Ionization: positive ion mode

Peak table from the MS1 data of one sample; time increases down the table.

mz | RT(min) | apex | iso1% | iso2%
303.883 | 9.23 | 1.6e1 | - | -
126.948 | 9.24 | 1.1e1 | - | -
105.069 | 9.25 | 3.9e1 | - | -
115.963 | 9.25 | 3.0e1 | - | -
267.116 | 9.25 | 2.4e1 | - | -
121.060 | 9.26 | 2.8e1 | - | -
111.521 | 9.26 | 1.8e1 | - | -
466.220 | 9.28 | 2.3e1 | - | -
154.986 | 9.28 | 2.0e1 | - | -
101.071 | 9.28 | 1.2e1 | - | -
419.221 | 9.29 | 5.1e1 | - | -
114.967 | 9.29 | 1.6e1 | - | -
169.979 | 9.30 | 2.2e1 | - | -
171.989 | 9.30 | 1.8e1 | - | -
110.018 | 9.31 | 3.8e1 | - | -
100.007 | 9.31 | 9.1e0 | - | -
142.960 | 9.33 | 1.1e1 | - | -
112.516 | 9.34 | 1.1e1 | - | -
111.977 | 9.35 | 2.8e1 | - | -
159.966 | 9.36 | 2.2e1 | - | -
184.984 | 9.37 | 1.7e1 | - | -
113.011 | 9.37 | 1.4e1 | - | -
145.928 | 9.39 | 1.6e1 | - | -
143.956 | 9.39 | 2.2e1 | - | -
130.002 | 9.39 | 9.1e0 | - | -
111.980 | 9.40 | 3.6e1 | - | -
111.520 | 9.40 | 2.2e1 | - | -
213.883 | 9.41 | 8.8e0 | - | -
141.957 | 9.42 | 6.0e1 | - | -
157.999 | 9.43 | 1.4e1 | - | -
154.991 | 9.44 | 2.5e1 | - | -
186.957 | 9.45 | 6.5e1 | - | -
243.882 | 9.45 | 1.2e1 | - | -
114.968 | 9.45 | 1.5e1 | - | -
241.881 | 9.46 | 3.0e1 | - | -
115.966 | 9.46 | 2.6e1 | - | -
145.930 | 9.46 | 2.2e1 | - | -
112.959 | 9.46 | 1.8e1 | - | -
171.992 | 9.46 | 1.7e1 | - | -
112.518 | 9.46 | 1.2e1 | - | -
114.972 | 9.47 | 1.7e1 | - | -
142.960 | 9.47 | 9.1e0 | - | -
112.953 | 9.48 | 2.2e1 | - | -
184.977 | 9.49 | 2.2e1 | - | -
159.958 | 9.50 | 1.8e1 | - | -
157.082 | 9.50 | 1.7e1 | - | -
153.980 | 9.51 | 9.7e0 | - | -
303.890 | 9.52 | 1.9e1 | - | -
113.010 | 9.54 | 1.0e1 | - | -
186.956 | 9.58 | 5.6e1 | - | -
169.973 | 9.58 | 1.5e1 | - | -
158.000 | 9.58 | 1.4e1 | - | -
112.514 | 9.60 | 1.4e1 | - | -
141.958 | 9.61 | 5.6e1 | - | -
184.975 | 9.62 | 2.4e1 | - | -
115.964 | 9.64 | 3.0e1 | - | -
154.988 | 9.64 | 1.4e1 | - | -
140.993 | 9.66 | 2.0e1 | - | -
184.983 | 9.67 | 2.2e1 | - | -
110.015 | 9.67 | 3.7e1 | - | -
100.507 | 9.69 | 3.4e1 | - | -
139.985 | 9.69 | 3.0e1 | - | -
141.957 | 9.70 | 5.3e1 | - | -
165.986 | 9.70 | 1.0e1 | - | -
184.979 | 9.71 | 2.6e1 | - | -
169.973 | 9.71 | 1.7e1 | - | -
157.082 | 9.71 | 1.4e1 | - | -
113.961 | 9.72 | 5.9e1 | - | -
186.954 | 9.74 | 6.5e1 | - | -
112.956 | 9.74 | 1.9e1 | - | -
126.959 | 9.74 | 1.1e1 | - | -
158.000 | 9.75 | 1.6e1 | - | -
130.967 | 9.76 | 5.1e1 | - | -
140.991 | 9.77 | 2.0e1 | - | -
110.015 | 9.78 | 3.1e1 | - | -
117.958 | 9.79 | 1.3e1 | - | -
111.979 | 9.80 | 2.6e1 | - | -
143.957 | 9.80 | 2.6e1 | - | -
139.987 | 9.81 | 3.3e1 | - | -
112.515 | 9.81 | 1.3e1 | - | -
101.064 | 9.83 | 9.1e0 | - | -
186.956 | 9.85 | 6.1e1 | - | -
126.962 | 9.88 | 1.1e1 | - | -
110.019 | 9.89 | 2.6e1 | - | -
115.962 | 9.90 | 2.7e1 | - | -
112.958 | 9.90 | 2.1e1 | - | -
111.984 | 9.91 | 2.1e1 | - | -
111.514 | 9.91 | 2.0e1 | - | -
140.995 | 9.92 | 1.7e1 | - | -
149.950 | 9.93 | 1.1e1 | - | -
130.965 | 9.94 | 5.3e1 | - | -
128.950 | 9.94 | 6.1e1 | - | -
241.877 | 9.94 | 3.0e1 | - | -
415.201 | 9.94 | 2.9e1 | - | -
153.971 | 9.94 | 1.0e1 | - | -
415.209 | 9.95 | 2.4e1 | - | -
141.958 | 9.96 | 5.5e1 | - | -
113.016 | 9.96 | 9.1e0 | - | -
169.971 | 9.99 | 1.8e1 | - | -
460.262 | 9.99 | 1.3e1 | - | -
140.956 | 9.99 | 1.1e1 | - | -
117.957 | 9.99 | 1.1e1 | - | -
139.987 | 10.00 | 3.3e1 | - | -
112.955 | 10.00 | 1.6e1 | - | -
241.882 | 10.01 | 2.6e1 | - | -
112.515 | 10.04 | 1.5e1 | - | -
143.960 | 10.05 | 2.9e1 | - | -
139.983 | 10.05 | 2.6e1 | - | -
182.976 | 10.05 | 2.5e1 | - | -
100.010 | 10.05 | 1.3e1 | - | -
140.991 | 10.06 | 1.6e1 | - | -
114.967 | 10.07 | 1.2e1 | - | -
113.012 | 10.08 | 1.3e1 | - | -
171.990 | 10.09 | 1.9e1 | - | -
115.964 | 10.11 | 2.8e1 | - | -
157.998 | 10.11 | 1.2e1 | - | -
143.957 | 10.13 | 3.7e1 | - | -
117.956 | 10.13 | 1.2e1 | - | -
157.079 | 10.15 | 1.5e1 | - | -
346.283 | 10.16 | 2.2e1 | - | -
135.112 | 10.16 | 1.0e1 | - | -
115.960 | 10.17 | 2.2e1 | - | -
446.242 | 10.17 | 2.0e1 | - | -
169.974 | 10.17 | 1.6e1 | - | -
694.381 | 10.17 | 1.2e1 | - | -
114.971 | 10.19 | 1.2e1 | - | -
145.926 | 10.20 | 1.8e1 | - | -
186.956 | 10.21 | 5.7e1 | - | -
111.982 | 10.21 | 3.0e1 | - | -
112.956 | 10.21 | 2.1e1 | - | -
142.992 | 10.22 | 1.2e1 | - | -
415.209 | 10.23 | 2.2e1 | - | -
182.982 | 10.24 | 1.9e1 | - | -
142.962 | 10.24 | 1.2e1 | - | -
112.514 | 10.25 | 1.5e1 | - | -
699.360 | 10.25 | 1.5e1 | - | -
126.963 | 10.25 | 1.2e1 | - | -
415.205 | 10.26 | 2.2e1 | - | -
141.960 | 10.27 | 5.5e1 | - | -
159.963 | 10.27 | 1.7e1 | - | -
353.267 | 10.27 | 1.5e1 | - | -
135.118 | 10.28 | 1.1e1 | - | -
191.185 | 10.28 | 1.0e1 | - | -
360.308 | 10.29 | 9.1e0 | - | -
100.010 | 10.30 | 9.8e0 | - | -
143.960 | 10.31 | 3.0e1 | - | -
111.979 | 10.31 | 1.9e1 | - | -
243.881 | 10.31 | 1.5e1 | - | -
128.949 | 10.32 | 5.9e1 | - | -
153.981 | 10.32 | 1.0e1 | - | -
113.014 | 10.33 | 1.2e1 | - | -
381.255 | 10.33 | 3.4e1 | - | -
112.958 | 10.33 | 2.1e1 | - | -
169.975 | 10.34 | 2.0e1 | - | -
157.083 | 10.34 | 1.5e1 | - | -
165.979 | 10.35 | 1.2e1 | - | -
346.293 | 10.36 | 2.8e1 | - | -
303.881 | 10.36 | 1.5e1 | - | -
114.965 | 10.36 | 1.0e1 | - | -
101.069 | 10.37 | 1.4e1 | - | -
140.992 | 10.37 | 1.3e1 | - | -
141.959 | 10.38 | 5.8e1 | - | -
111.980 | 10.39 | 2.1e1 | - | -
701.345 | 10.40 | 1.6e1 | - | -
518.320 | 10.41 | 3.8e1 | - | -
101.506 | 10.41 | 9.1e0 | - | -
733.288 | 10.41 | 8.9e0 | - | -
117.955 | 10.42 | 1.1e1 | - | -
346.285 | 10.43 | 2.1e1 | - | -
497.309 | 10.43 | 1.9e1 | - | -
366.138 | 10.43 | 1.7e1 | - | -
171.992 | 10.43 | 1.2e1 | - | -
694.377 | 10.44 | 4.2e1 | - | -
354.262 | 10.44 | 2.4e1 | - | -
110.016 | 10.44 | 4.1e1 | - | -
113.011 | 10.44 | 1.5e1 | - | -
130.964 | 10.46 | 4.7e1 | - | -
390.311 | 10.47 | 1.8e1 | - | -
694.393 | 10.48 | 4.5e1 | - | -
139.985 | 10.49 | 3.9e1 | - | -
346.294 | 10.49 | 2.4e1 | - | -
186.954 | 10.49 | 5.7e1 | - | -
730.278 | 10.49 | 4.7e1 | 69 | -
102.026 | 10.49 | 9.0e0 | - | -
335.255 | 10.50 | 1.7e1 | - | -
141.954 | 10.51 | 5.8e1 | - | -
115.962 | 10.51 | 2.8e1 | - | -
367.141 | 10.51 | 2.6e1 | - | -
149.950 | 10.52 | 9.1e0 | - | -
476.267 | 10.53 | 5.9e1 | - | -
700.344 | 10.53 | 3.6e1 | - | -
111.519 | 10.53 | 2.7e1 | - | -
112.516 | 10.54 | 1.7e1 | - | -
695.392 | 10.54 | 1.6e1 | - | -
236.929 | 10.54 | 9.1e0 | - | -
184.981 | 10.55 | 2.3e1 | - | -
153.974 | 10.56 | 1.0e1 | - | -
111.978 | 10.57 | 1.7e1 | - | -
114.967 | 10.57 | 1.5e1 | - | -
110.015 | 10.58 | 3.5e1 | - | -
165.983 | 10.58 | 9.1e0 | - | -
540.305 | 10.59 | 1.0e1 | - | -
303.883 | 10.60 | 1.2e1 | - | -
138.976 | 10.60 | 1.2e1 | - | -
100.010 | 10.60 | 1.0e1 | - | -
258.877 | 10.61 | 1.3e1 | - | -
157.078 | 10.62 | 1.3e1 | - | -
145.952 | 10.64 | 1.9e1 | - | -
101.509 | 10.64 | 1.0e1 | - | -
476.275 | 10.65 | 6.0e1 | - | -
145.933 | 10.65 | 1.7e1 | - | -
243.882 | 10.65 | 1.6e1 | - | -
617.223 | 10.65 | 9.1e0 | - | -
112.955 | 10.66 | 2.0e1 | - | -
139.986 | 10.68 | 4.6e1 | - | -
730.278 | 10.68 | 3.9e1 | - | -
143.956 | 10.68 | 3.3e1 | - | -
111.980 | 10.69 | 2.4e1 | - | -
241.885 | 10.71 | 3.4e1 | - | -
157.079 | 10.71 | 1.3e1 | - | -
100.007 | 10.71 | 1.3e1 | - | -
100.506 | 10.71 | 4.3e1 | - | -
367.143 | 10.71 | 1.8e1 | - | -
115.963 | 10.72 | 3.1e1 | 6 | -
169.977 | 10.73 | 1.8e1 | - | -
113.009 | 10.73 | 1.4e1 | - | -
165.978 | 10.75 | 1.0e1 | - | -
171.986 | 10.75 | 9.2e0 | - | -
154.974 | 10.75 | 9.1e0 | - | -
335.251 | 10.76 | 1.4e1 | - | -
700.347 | 10.76 | 3.0e1 | - | -
100.011 | 10.77 | 1.0e1 | - | -
154.984 | 10.78 | 1.5e1 | - | -
700.337 | 10.79 | 3.2e1 | 35 | -
128.948 | 10.80 | 4.9e1 | - | -
694.392 | 10.80 | 3.5e1 | - | -
125.968 | 10.80 | 1.0e1 | - | -
111.517 | 10.82 | 2.8e1 | - | -
354.270 | 10.82 | 2.1e1 | - | -
142.984 | 10.82 | 1.4e1 | - | -
101.504 | 10.82 | 9.1e0 | - | -
140.990 | 10.82 | 2.2e1 | - | -
117.953 | 10.82 | 1.6e1 | - | -
114.967 | 10.83 | 1.2e1 | - | -
278.207 | 10.83 | 9.4e0 | - | -
277.215 | 10.84 | 5.0e1 | - | -
139.980 | 10.84 | 3.7e1 | - | -
142.955 | 10.86 | 1.1e1 | - | -
112.515 | 10.87 | 1.9e1 | - | -
113.013 | 10.87 | 2.0e1 | - | -
243.882 | 10.87 | 1.7e1 | - | -
145.941 | 10.88 | 2.5e1 | - | -
141.957 | 10.89 | 5.7e1 | - | -
100.009 | 10.89 | 1.1e1 | - | -
277.210 | 10.90 | 5.4e1 | - | -
476.267 | 10.90 | 4.7e1 | - | -
111.979 | 10.90 | 2.4e1 | - | -
171.986 | 10.90 | 1.1e1 | - | -
110.015 | 10.91 | 3.8e1 | - | -
111.519 | 10.91 | 2.4e1 | - | -
139.988 | 10.92 | 4.0e1 | - | -
154.987 | 10.93 | 2.6e1 | - | -
519.323 | 10.94 | 5.7e1 | - | -
140.950 | 10.94 | 1.2e1 | - | -
117.960 | 10.94 | 1.2e1 | - | -
223.978 | 10.94 | 1.1e1 | - | -
156.966 | 10.95 | 1.2e1 | - | -
277.210 | 10.96 | 5.4e1 | - | -
130.966 | 10.97 | 2.9e1 | - | -
101.070 | 10.98 | 9.1e0 | - | -
241.883 | 10.99 | 3.2e1 | - | -
137.964 | 10.99 | 9.1e0 | - | -
165.980 | 11.00 | 1.5e1 | - | -
143.959 | 11.01 | 3.6e1 | - | -
158.000 | 11.01 | 1.8e1 | - | -
186.952 | 11.03 | 4.7e1 | - | -
157.080 | 11.03 | 1.5e1 | - | -
117.957 | 11.03 | 1.3e1 | - | -
112.958 | 11.03 | 1.2e1 | - | -
113.013 | 11.04 | 1.4e1 | - | -
125.969 | 11.05 | 1.3e1 | - | -
130.963 | 11.06 | 3.3e1 | - | -
165.987 | 11.07 | 1.2e1 | - | -
100.009 | 11.08 | 1.2e1 | - | -
100.508 | 11.11 | 4.1e1 | - | -
139.984 | 11.12 | 4.2e1 | - | -
115.964 | 11.12 | 3.2e1 | - | -
113.016 | 11.13 | 2.2e1 | - | -
141.961 | 11.14 | 6.0e1 | - | -
184.984 | 11.14 | 3.1e1 | - | -
169.979 | 11.14 | 2.0e1 | - | -
241.879 | 11.15 | 2.9e1 | - | -
243.879 | 11.15 | 1.4e1 | - | -
110.514 | 11.15 | 9.1e0 | - | -
277.215 | 11.16 | 4.8e1 | - | -
186.957 | 11.17 | 5.1e1 | - | -
130.966 | 11.17 | 3.4e1 | - | -
223.992 | 11.18 | 1.0e1 | - | -
141.958 | 11.19 | 6.1e1 | - | -
184.977 | 11.20 | 2.6e1 | - | -
115.962 | 11.20 | 2.3e1 | - | -
130.963 | 11.20 | 3.8e1 | - | -
154.983 | 11.21 | 1.6e1 | - | -
100.011 | 11.21 | 1.3e1 | - | -
157.081 | 11.22 | 1.4e1 | - | -
313.898 | 11.23 | 1.0e1 | - | -
353.266 | 11.25 | 1.9e1 | - | -
115.962 | 11.26 | 2.5e1 | - | -
140.994 | 11.26 | 2.0e1 | - | -
169.977 | 11.26 | 1.4e1 | - | -
145.923 | 11.26 | 1.2e1 | - | -
469.233 | 11.27 | 3.0e1 | - | -
157.084 | 11.27 | 1.4e1 | - | -
537.290 | 11.29 | 1.7e1 | - | -
159.968 | 11.29 | 1.3e1 | - | -
117.954 | 11.29 | 1.2e1 | - | -
487.236 | 11.30 | 6.0e1 | - | -
333.239 | 11.30 | 5.0e1 | - | -
139.986 | 11.31 | 5.2e1 | - | -
479.290 | 11.31 | 5.1e1 | - | -
184.986 | 11.31 | 3.9e1 | - | -
128.951 | 11.31 | 3.7e1 | - | -
111.517 | 11.31 | 2.7e1 | - | -
113.012 | 11.31 | 1.7e1 | - | -
186.959 | 11.32 | 5.0e1 | - | -
143.959 | 11.33 | 3.7e1 | - | -
527.236 | 11.34 | 3.8e1 | - | -
333.240 | 11.35 | 4.6e1 | - | -
470.238 | 11.35 | 1.8e1 | - | -
156.988 | 11.35 | 9.1e0 | - | -
469.221 | 11.36 | 4.3e1 | - | -
480.301 | 11.37 | 1.0e1 | - | -
489.244 | 11.37 | 9.1e0 | - | -
128.948 | 11.38 | 4.4e1 | - | -
558.160 | 11.38 | 1.6e1 | - | -
115.964 | 11.39 | 3.0e1 | - | -
335.259 | 11.39 | 2.4e1 | - | -
156.975 | 11.40 | 1.2e1 | - | -
157.079 | 11.41 | 1.6e1 | - | -
141.955 | 11.42 | 4.8e1 | - | -
522.327 | 11.42 | 3.9e1 | - | -
130.966 | 11.42 | 2.8e1 | - | -
154.988 | 11.42 | 2.0e1 | - | -
287.625 | 11.42 | 1.0e1 | - | -
469.230 | 11.42 | 3.1e1 | - | -
261.218 | 11.42 | 1.5e1 | - | -
532.348 | 11.43 | 9.1e0 | - | -
140.993 | 11.44 | 2.3e1 | - | -
635.184 | 11.44 | 1.4e1 | - | -
601.250 | 11.45 | 1.5e1 | - | -
111.980 | 11.47 | 2.1e1 | - | -
126.959 | 11.47 | 9.3e0 | - | -
479.290 | 11.48 | 4.4e1 | - | -
184.983 | 11.48 | 3.5e1 | - | -
558.148 | 11.48 | 1.2e1 | - | -
241.879 | 11.49 | 3.3e1 | - | -
337.271 | 11.49 | 1.1e1 | - | -
527.228 | 11.52 | 2.9e1 | - | -
140.957 | 11.52 | 1.1e1 | - | -
128.950 | 11.53 | 4.0e1 | - | -
115.962 | 11.53 | 2.9e1 | - | -
112.515 | 11.53 | 2.1e1 | - | -
487.244 | 11.53 | 6.4e1 | - | -
261.221 | 11.53 | 2.0e1 | - | -
117.959 | 11.53 | 1.7e1 | - | -
480.290 | 11.54 | 1.2e1 | - | -
579.270 | 11.55 | 3.1e1 | - | -
115.962 | 11.55 | 2.9e1 | - | -
140.994 | 11.55 | 2.4e1 | - | -
633.187 | 11.55 | 9.5e0 | - | -
335.263 | 11.56 | 2.6e1 | - | -
488.248 | 11.57 | 2.0e1 | - | -
538.306 | 11.57 | 1.8e1 | - | -
558.171 | 11.57 | 1.1e1 | - | -
144.981 | 11.57 | 1.0e1 | - | -
141.958 | 11.58 | 6.4e1 | - | -
100.009 | 11.59 | 1.5e1 | - | -
111.981 | 11.60 | 1.5e1 | - | -
158.000 | 11.61 | 1.5e1 | - | -
143.959 | 11.62 | 3.6e1 | - | -
261.216 | 11.62 | 2.0e1 | - | -
469.225 | 11.63 | 3.2e1 | - | -
580.296 | 11.64 | 1.3e1 | - | -
333.243 | 11.65 | 3.5e1 | - | -
527.233 | 11.65 | 3.4e1 | - | -
101.070 | 11.65 | 1.3e1 | - | -
487.236 | 11.66 | 5.8e1 | - | -
579.288 | 11.66 | 3.2e1 | - | -
333.233 | 11.66 | 2.8e1 | - | -
469.235 | 11.67 | 2.5e1 | - | -
112.962 | 11.67 | 1.3e1 | - | -
479.284 | 11.68 | 4.2e1 | - | -
111.517 | 11.68 | 3.1e1 | - | -
111.977 | 11.68 | 2.1e1 | - | -
112.515 | 11.68 | 1.9e1 | - | -
101.005 | 11.68 | 1.4e1 | - | -
186.962 | 11.69 | 4.3e1 | - | -
505.255 | 11.69 | 1.5e1 | - | -
130.961 | 11.69 | 2.4e1 | - | -
157.082 | 11.69 | 1.4e1 | - | -
